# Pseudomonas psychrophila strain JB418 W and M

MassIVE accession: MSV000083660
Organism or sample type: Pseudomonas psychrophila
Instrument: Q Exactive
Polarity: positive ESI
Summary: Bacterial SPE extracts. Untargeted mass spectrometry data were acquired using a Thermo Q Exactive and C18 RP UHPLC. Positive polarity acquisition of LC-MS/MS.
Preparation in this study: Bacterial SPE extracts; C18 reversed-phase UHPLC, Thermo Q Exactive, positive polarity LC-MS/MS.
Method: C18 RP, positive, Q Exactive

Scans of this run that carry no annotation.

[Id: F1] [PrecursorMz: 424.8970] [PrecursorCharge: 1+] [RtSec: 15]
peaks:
84.9240 = 5, 90.9768 = 100
91.8655 = 6, 115.9555 = 6
220.9347 = 63, 288.9220 = 23
$$$$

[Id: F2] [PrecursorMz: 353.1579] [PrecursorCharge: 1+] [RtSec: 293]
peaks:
65.9152 = 5, 122.8885 = 6
153.8695 = 6, 230.1390 = 7
353.1570 = 100
$$$$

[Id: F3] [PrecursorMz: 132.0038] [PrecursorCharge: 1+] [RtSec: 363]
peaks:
62.9295 = 7, 72.9376 = 34
88.0044 = 73, 89.0022 = 37
90.9034 = 18, 90.9479 = 12
91.0542 = 6, 97.0097 = 33
98.0074 = 10, 99.0035 = 50
100.0247 = 21, 104.0086 = 7
113.9640 = 17, 115.9641 = 12
118.0350 = 7, 121.9665 = 8
122.0195 = 100, 132.0051 = 5
$$$$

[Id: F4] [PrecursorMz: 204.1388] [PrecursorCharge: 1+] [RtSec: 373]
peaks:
53.9195 = 4, 84.9597 = 4
102.0671 = 4, 112.9671 = 4
113.0533 = 4, 113.9639 = 83
131.9742 = 34, 154.9906 = 9
204.1385 = 100
$$$$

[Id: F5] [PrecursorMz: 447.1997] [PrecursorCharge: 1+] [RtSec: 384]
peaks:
75.0671 = 5, 283.0386 = 6
313.7274 = 6, 390.4629 = 7
401.1701 = 34, 419.1778 = 100
437.1895 = 10
$$$$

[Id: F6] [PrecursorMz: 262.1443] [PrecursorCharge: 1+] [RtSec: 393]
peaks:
60.9800 = 5, 64.9779 = 20
90.9765 = 8, 194.9361 = 7
262.1450 = 100
$$$$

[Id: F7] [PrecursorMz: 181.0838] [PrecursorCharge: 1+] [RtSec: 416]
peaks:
56.9653 = 14, 57.9353 = 8
97.9916 = 5, 98.9615 = 6
116.0021 = 5, 116.9720 = 100
117.9761 = 3, 123.0417 = 21
123.0807 = 5, 139.9880 = 23
140.0685 = 8, 148.9619 = 4
157.0174 = 7, 175.0277 = 3
181.0838 = 11
$$$$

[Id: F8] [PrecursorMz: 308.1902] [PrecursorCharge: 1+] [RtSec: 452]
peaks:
51.9238 = 5, 56.9653 = 6
267.1645 = 10, 285.1738 = 100
303.1851 = 67
$$$$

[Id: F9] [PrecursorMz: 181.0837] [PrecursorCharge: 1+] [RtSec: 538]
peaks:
57.9353 = 7, 98.9613 = 7
116.9720 = 100, 123.0415 = 14
123.0802 = 4, 138.0913 = 3
139.9880 = 24, 148.9623 = 6
181.0846 = 7
$$$$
